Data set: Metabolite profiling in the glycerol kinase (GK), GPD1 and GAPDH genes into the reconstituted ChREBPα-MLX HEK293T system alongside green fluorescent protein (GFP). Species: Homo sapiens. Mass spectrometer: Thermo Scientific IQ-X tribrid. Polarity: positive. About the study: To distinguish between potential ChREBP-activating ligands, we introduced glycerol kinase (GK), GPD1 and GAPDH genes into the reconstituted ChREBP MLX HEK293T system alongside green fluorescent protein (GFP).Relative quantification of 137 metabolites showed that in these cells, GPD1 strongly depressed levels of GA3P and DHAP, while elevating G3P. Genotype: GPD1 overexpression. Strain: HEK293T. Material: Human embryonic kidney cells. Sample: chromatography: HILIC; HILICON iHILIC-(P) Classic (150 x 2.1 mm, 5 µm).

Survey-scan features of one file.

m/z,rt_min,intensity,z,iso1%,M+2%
86.909,14.94,5.1e4,-,-,-
625.799,14.94,5.1e4,-,-,-
948.768,14.94,4.6e4,-,-,-
727.822,14.94,4.5e4,-,-,-
729.796,14.94,4.3e4,-,-,-
888.743,14.94,3.8e4,-,-,-
85.220,14.94,3.7e4,-,-,-
793.768,14.94,3.5e4,-,-,-
897.759,14.94,3.3e4,-,-,-
926.787,14.94,3.3e4,-,-,-
910.723,14.97,8.8e4,-,-,-
990.759,14.97,8.6e4,1,20,-
813.777,14.97,5.2e4,-,-,-
136.048,14.97,4.4e4,-,-,-
694.849,14.97,4.4e4,-,-,-
976.669,14.97,4.4e4,-,-,-
852.764,14.97,3.6e4,-,-,-
799.782,14.97,3.4e4,-,-,-
358.893,14.99,9.2e4,-,-,-
950.741,14.99,8.9e4,-,-,-
311.220,14.99,6.2e4,-,-,-
157.084,14.99,6.0e4,-,-,-
872.773,14.99,4.6e4,-,-,-
861.782,14.99,4.1e4,-,-,-
841.773,14.99,3.7e4,-,-,-
883.764,14.99,3.3e4,-,-,-
193.131,14.99,3.2e4,-,-,-
128.958,15.02,3.0e5,-,-,-
212.936,15.02,2.7e5,-,-,-
922.751,15.02,1.0e5,-,-,-
168.953,15.02,1.0e5,-,-,-
714.741,15.02,9.2e4,-,-,-
234.929,15.02,8.8e4,-,-,-
970.663,15.02,8.0e4,-,-,-
838.769,15.02,7.8e4,-,-,-
948.680,15.02,7.5e4,-,-,-
128.963,15.02,7.0e4,-,-,-
900.769,15.02,6.6e4,-,-,-
944.733,15.02,6.5e4,-,-,-
754.787,15.02,6.2e4,-,-,-
966.715,15.02,6.1e4,-,-,-
926.697,15.02,5.3e4,-,-,-
864.697,15.02,4.8e4,-,-,-
320.905,15.02,4.8e4,-,-,-
984.751,15.02,4.5e4,-,-,-
128.942,15.02,4.0e4,-,-,-
340.902,15.02,3.7e4,-,-,-
830.782,15.02,3.5e4,-,-,-
869.769,15.02,3.4e4,-,-,-
608.778,15.04,3.5e5,1,6,16
674.750,15.04,3.0e5,1,7,-
546.804,15.04,2.9e5,-,-,-
652.768,15.04,2.6e5,1,8,-
630.786,15.04,2.3e5,-,-,-
608.804,15.04,1.9e5,-,-,-
692.786,15.04,1.7e5,-,-,-
436.842,15.04,1.7e5,-,-,-
736.750,15.04,1.7e5,-,-,-
670.805,15.04,1.7e5,-,-,-
714.769,15.04,1.6e5,-,-,-
820.733,15.04,1.4e5,-,-,-
106.972,15.04,1.4e5,-,-,-
780.715,15.04,1.4e5,-,-,-
586.822,15.04,1.3e5,-,-,-
798.750,15.04,1.2e5,-,-,-
842.714,15.04,1.1e5,-,-,-
128.946,15.04,9.7e4,-,-,-
776.769,15.04,5.7e4,-,-,-
860.751,15.04,4.2e4,-,-,-
171.099,15.04,3.7e4,-,-,-
250.904,15.04,3.6e4,-,-,-
960.707,15.04,3.4e4,-,-,-
916.742,15.04,3.2e4,-,-,-
418.857,15.07,3.6e5,-,-,-
440.839,15.07,3.3e5,-,-,-
524.822,15.07,2.5e5,-,-,-
502.839,15.07,1.8e5,-,-,-
128.949,15.07,1.7e5,-,-,-
480.858,15.07,1.6e5,-,-,-
796.689,15.07,1.2e5,-,-,-
758.732,15.07,1.1e5,-,-,-
542.858,15.07,1.1e5,-,-,-
814.725,15.07,1.0e5,-,-,-
564.840,15.07,9.4e4,-,-,-
858.688,15.07,8.1e4,-,-,-
732.805,15.07,6.9e4,-,-,-
854.742,15.07,5.4e4,-,-,-
986.638,15.07,5.3e4,-,-,-
938.724,15.07,5.2e4,-,-,-
332.896,15.07,4.9e4,-,-,-
816.787,15.07,4.6e4,-,-,-
876.724,15.07,3.5e4,-,-,-
584.759,15.09,5.0e5,1,6,17
330.877,15.09,2.3e5,-,-,-
690.724,15.09,2.0e5,-,-,-
668.742,15.09,1.9e5,-,-,-
624.752,15.09,1.9e5,-,-,-
646.760,15.09,1.6e5,-,-,-
730.743,15.09,1.3e5,-,-,-
752.724,15.09,1.1e5,-,-,-
708.760,15.09,1.1e5,-,-,-
836.707,15.09,9.5e4,-,-,-
648.822,15.09,9.1e4,-,-,-
774.706,15.09,8.7e4,-,-,-
812.663,15.09,8.2e4,-,-,-
520.786,15.09,6.8e4,-,-,-
626.751,15.09,4.9e4,-,-,-
748.778,15.09,4.8e4,-,-,-
770.760,15.09,4.7e4,-,-,-
730.715,15.09,4.7e4,-,-,-
874.662,15.09,4.7e4,-,-,-
266.923,15.09,4.4e4,-,-,-
880.674,15.09,4.3e4,-,-,-
792.743,15.09,4.0e4,-,-,-
670.741,15.09,3.9e4,-,-,-
832.760,15.09,3.5e4,-,-,-
518.788,15.12,5.2e5,-,-,-
312.893,15.12,3.2e5,-,-,-
456.813,15.12,2.5e5,-,-,-
268.903,15.12,2.3e5,-,-,-
228.910,15.12,2.2e5,-,-,-
562.778,15.12,1.8e5,-,-,-
684.716,15.12,1.7e5,-,-,-
518.813,15.12,1.5e5,-,-,-
540.795,15.12,1.5e5,-,-,-
662.734,15.12,1.5e5,-,-,-
706.698,15.12,1.3e5,-,-,-
640.726,15.12,1.2e5,-,-,-
624.779,15.12,1.2e5,-,-,-
686.778,15.12,1.1e5,-,-,-
746.717,15.12,9.8e4,-,-,-
602.796,15.12,9.8e4,-,-,-
580.814,15.12,9.2e4,-,-,-
602.732,15.12,8.8e4,-,-,-
664.796,15.12,8.1e4,-,-,-
768.698,15.12,7.8e4,-,-,-
830.699,15.12,6.7e4,-,-,-
226.911,15.12,6.6e4,-,-,-
786.734,15.12,6.2e4,-,-,-
852.680,15.12,6.1e4,-,-,-
452.816,15.12,6.0e4,-,-,-
790.680,15.12,5.9e4,-,-,-
144.936,15.12,5.4e4,-,-,-
160.892,15.12,5.0e4,-,-,-
806.655,15.12,4.8e4,-,-,-
686.715,15.12,3.8e4,-,-,-
458.812,15.12,3.5e4,-,-,-
350.849,15.14,6.5e5,-,-,-
534.762,15.14,3.8e5,-,-,-
600.734,15.14,3.6e5,-,-,-
616.707,15.14,2.7e5,-,-,-
434.831,15.14,2.6e5,-,-,-
80.954,15.14,2.5e5,-,-,-
472.787,15.14,2.1e5,-,-,-
496.768,15.14,1.8e5,-,-,-
578.751,15.14,1.7e5,-,-,-
430.796,15.14,1.7e5,-,-,-
122.946,15.14,1.5e5,-,-,-
496.832,15.14,1.4e5,-,-,-
594.725,15.14,1.3e5,-,-,-
678.708,15.14,1.3e5,-,-,-
700.690,15.14,1.3e5,-,-,-
534.787,15.14,1.2e5,-,-,-
596.788,15.14,1.1e5,-,-,-
640.753,15.14,1.1e5,-,-,-
556.770,15.14,1.1e5,-,-,-
558.832,15.14,1.1e5,-,-,-
722.672,15.14,1.0e5,-,-,-
618.769,15.14,9.7e4,-,-,-
702.752,15.14,9.6e4,-,-,-
284.877,15.14,9.3e4,-,-,-
412.849,15.14,8.7e4,-,-,-
536.760,15.14,8.7e4,-,-,-
724.734,15.14,8.4e4,-,-,-
346.851,15.14,8.2e4,-,-,-
680.770,15.14,8.2e4,-,-,-
352.847,15.14,8.0e4,-,-,-
618.706,15.14,7.5e4,-,-,-
740.708,15.14,7.2e4,-,-,-
762.690,15.14,7.1e4,-,-,-
656.699,15.14,6.9e4,-,-,-
868.655,15.14,6.4e4,-,-,-
784.673,15.14,6.2e4,-,-,-
79.990,15.14,6.2e4,-,-,-
474.786,15.14,5.9e4,-,-,-
846.672,15.14,5.6e4,-,-,-
890.637,15.14,4.9e4,-,-,-
886.685,15.14,3.8e4,-,-,-
844.613,15.14,3.7e4,-,-,-
510.743,15.17,4.8e5,-,-,-
240.887,15.17,3.2e5,-,-,-
550.736,15.17,2.4e5,-,-,-
328.867,15.17,2.3e5,-,-,-
450.805,15.17,2.0e5,-,-,-
488.761,15.17,1.8e5,-,-,-
632.681,15.17,1.6e5,-,-,-
512.741,15.17,1.5e5,-,-,-
566.709,15.17,1.4e5,-,-,-
512.805,15.17,1.4e5,-,-,-
574.806,15.17,1.3e5,-,-,-
716.664,15.17,1.1e5,-,-,-
610.699,15.17,1.1e5,-,-,-
694.682,15.17,9.6e4,-,-,-
612.761,15.17,9.0e4,-,-,-
656.726,15.17,8.8e4,-,-,-
368.821,15.17,8.3e4,-,-,-
634.744,15.17,8.1e4,-,-,-
718.726,15.17,8.1e4,-,-,-
572.744,15.17,7.8e4,-,-,-
738.646,15.17,7.3e4,-,-,-
160.908,15.17,7.2e4,-,-,-
778.664,15.17,7.0e4,-,-,-
552.734,15.17,6.8e4,-,-,-
734.700,15.17,6.8e4,-,-,-
634.680,15.17,6.5e4,-,-,-
696.744,15.17,5.8e4,-,-,-
756.682,15.17,5.3e4,-,-,-
490.759,15.17,5.1e4,-,-,-
800.646,15.17,5.0e4,-,-,-
822.629,15.17,4.6e4,-,-,-
816.620,15.17,4.5e4,-,-,-
754.620,15.17,4.2e4,-,-,-
348.870,15.17,4.1e4,-,-,-
672.673,15.17,4.1e4,-,-,-
452.803,15.17,3.9e4,-,-,-
718.662,15.17,3.6e4,-,-,-
242.885,15.17,3.6e4,-,-,-
200.905,15.17,3.5e4,-,-,-
246.882,15.17,3.2e4,-,-,-
444.771,15.19,4.7e5,-,-,-
366.823,15.19,4.1e5,-,-,-
526.717,15.19,3.5e5,-,-,-
466.779,15.19,1.9e5,-,-,-
344.841,15.19,1.8e5,-,-,-
244.884,15.19,1.8e5,-,-,-
446.769,15.19,1.4e5,-,-,-
528.779,15.19,1.4e5,-,-,-
590.780,15.19,1.1e5,-,-,-
528.715,15.19,1.1e5,-,-,-
628.736,15.19,1.1e5,-,-,-
582.683,15.19,1.0e5,-,-,-
648.655,15.19,9.6e4,-,-,-
566.736,15.19,9.3e4,-,-,-
428.823,15.19,9.2e4,-,-,-
750.674,15.19,8.4e4,-,-,-
550.761,15.19,8.0e4,-,-,-
650.718,15.19,7.8e4,-,-,-
712.718,15.19,7.4e4,-,-,-
732.638,15.19,7.2e4,-,-,-
710.656,15.19,7.2e4,-,-,-
672.700,15.19,6.9e4,-,-,-
588.717,15.19,6.8e4,-,-,-
650.654,15.19,6.0e4,-,-,-
568.708,15.19,5.7e4,-,-,-
772.656,15.19,5.4e4,-,-,-
468.777,15.19,5.0e4,-,-,-
94.933,15.19,4.8e4,-,-,-
748.611,15.19,4.7e4,-,-,-
584.682,15.19,4.6e4,-,-,-
794.638,15.19,4.4e4,-,-,-
530.778,15.19,4.3e4,-,-,-
176.865,15.19,4.1e4,-,-,-
734.636,15.19,4.0e4,-,-,-
628.671,15.19,4.0e4,-,-,-
752.673,15.19,3.9e4,-,-,-
612.698,15.19,3.8e4,-,-,-
592.778,15.19,3.6e4,-,-,-
834.656,15.19,3.6e4,-,-,-
832.593,15.19,3.2e4,-,-,-
568.734,15.19,3.2e4,-,-,-
260.858,15.22,4.4e5,-,-,-
382.797,15.22,3.9e5,-,-,-
420.753,15.22,3.6e5,-,-,-
460.745,15.22,3.0e5,-,-,-
542.691,15.22,2.4e5,-,-,-
504.735,15.22,1.6e5,-,-,-
482.753,15.22,1.4e5,-,-,-
422.751,15.22,1.3e5,-,-,-
444.797,15.22,1.3e5,-,-,-
384.795,15.22,1.2e5,-,-,-
160.895,15.22,1.1e5,-,-,-
544.753,15.22,1.1e5,-,-,-
462.743,15.22,1.0e5,-,-,-
262.856,15.22,9.7e4,-,-,-
626.673,15.22,9.4e4,-,-,-
606.754,15.22,9.1e4,-,-,-
544.689,15.22,8.8e4,-,-,-
728.692,15.22,7.5e4,-,-,-
164.898,15.22,7.0e4,-,-,-
766.648,15.22,6.8e4,-,-,-
664.629,15.22,6.7e4,-,-,-
726.630,15.22,6.3e4,-,-,-
666.692,15.22,6.0e4,-,-,-
688.674,15.22,5.9e4,-,-,-
506.733,15.22,5.6e4,-,-,-
642.647,15.22,5.6e4,-,-,-
604.691,15.22,5.4e4,-,-,-
256.861,15.22,5.3e4,-,-,-
286.836,15.22,5.2e4,-,-,-
704.648,15.22,4.9e4,-,-,-
94.926,15.22,4.9e4,-,-,-
160.912,15.22,4.9e4,-,-,-
346.839,15.22,4.8e4,-,-,-
322.858,15.22,4.3e4,-,-,-
546.752,15.22,4.2e4,-,-,-
810.612,15.22,4.1e4,-,-,-
788.629,15.22,4.1e4,-,-,-
764.585,15.22,4.1e4,-,-,-
598.657,15.22,3.6e4,-,-,-
850.630,15.22,3.6e4,-,-,-
644.646,15.22,3.6e4,-,-,-
826.586,15.22,3.4e4,-,-,-
446.796,15.22,3.4e4,-,-,-
804.604,15.22,3.4e4,-,-,-
342.803,15.22,3.3e4,-,-,-
354.781,15.24,6.1e5,-,-,-
276.832,15.24,4.8e5,-,-,-
398.771,15.24,2.4e5,-,-,-
356.779,15.24,2.1e5,-,-,-
138.920,15.24,2.0e5,-,-,-
360.815,15.24,1.5e5,-,-,-
436.727,15.24,1.5e5,-,-,-
476.719,15.24,1.5e5,-,-,-
180.872,15.24,1.3e5,-,-,-
558.665,15.24,1.2e5,-,-,-
520.709,15.24,1.2e5,-,-,-
460.771,15.24,1.0e5,-,-,-
498.727,15.24,9.1e4,-,-,-
644.710,15.24,8.7e4,-,-,-
400.769,15.24,8.7e4,-,-,-
560.727,15.24,7.8e4,-,-,-
622.728,15.24,7.4e4,-,-,-
438.725,15.24,7.3e4,-,-,-
478.717,15.24,6.9e4,-,-,-
582.710,15.24,6.7e4,-,-,-
302.810,15.24,6.3e4,-,-,-
660.684,15.24,6.1e4,-,-,-
560.663,15.24,5.8e4,-,-,-
522.707,15.24,5.4e4,-,-,-
782.622,15.24,5.3e4,-,-,-
492.693,15.24,5.2e4,-,-,-
682.666,15.24,5.1e4,-,-,-
484.752,15.24,5.1e4,-,-,-
744.666,15.24,4.9e4,-,-,-
620.665,15.24,4.5e4,-,-,-
362.813,15.24,4.5e4,-,-,-
562.726,15.24,4.4e4,-,-,-
680.603,15.24,4.0e4,-,-,-
742.603,15.24,4.0e4,-,-,-
462.770,15.24,3.9e4,-,-,-
720.622,15.24,3.8e4,-,-,-
820.578,15.24,3.8e4,-,-,-
500.725,15.24,3.8e4,-,-,-
784.621,15.24,3.7e4,-,-,-
662.682,15.24,3.7e4,-,-,-
646.709,15.24,3.6e4,-,-,-
658.621,15.24,3.5e4,-,-,-
866.604,15.24,3.3e4,-,-,-
358.777,15.24,3.2e4,-,-,-
316.786,15.27,2.7e5,-,-,-
234.840,15.27,2.3e5,-,-,-
370.755,15.27,1.8e5,-,-,-
376.789,15.27,1.4e5,-,-,-
278.830,15.27,1.4e5,-,-,-
414.745,15.27,9.0e4,-,-,-
536.683,15.27,7.5e4,-,-,-
372.753,15.27,7.3e4,-,-,-
378.787,15.27,5.5e4,-,-,-
338.832,15.27,5.4e4,-,-,-
476.745,15.27,5.3e4,-,-,-
574.639,15.27,5.1e4,-,-,-
598.684,15.27,4.6e4,-,-,-
327.194,15.27,4.5e4,-,-,-
416.743,15.27,4.4e4,-,-,-
176.883,15.27,4.0e4,-,-,-
576.701,15.27,3.9e4,-,-,-
638.701,15.27,3.8e4,-,-,-
538.681,15.27,3.8e4,-,-,-
98.926,15.27,3.7e4,-,-,-
576.637,15.27,3.5e4,-,-,-
514.701,15.27,3.4e4,-,-,-
452.701,15.27,3.2e4,-,-,-
798.596,15.27,3.2e4,-,-,-
94.926,15.32,3.8e4,-,-,-
172.920,15.35,3.4e4,-,-,-
168.946,15.51,4.6e4,-,-,-
114.068,15.51,3.5e4,-,-,-
144.982,15.54,1.1e5,-,-,-
124.087,15.54,8.3e4,-,-,-
125.071,15.54,8.0e4,-,-,-
218.187,15.54,4.9e4,-,-,-
90.091,15.56,1.6e5,-,-,-
99.055,15.56,1.1e5,-,-,-
184.074,15.56,6.7e4,-,-,-
130.086,15.56,4.1e4,-,-,-
101.071,15.56,3.3e4,-,-,-
117.066,15.56,3.2e4,-,-,-
146.980,15.62,4.7e4,-,-,-
168.066,15.73,4.1e4,-,-,-
72.081,15.81,5.8e4,-,-,-
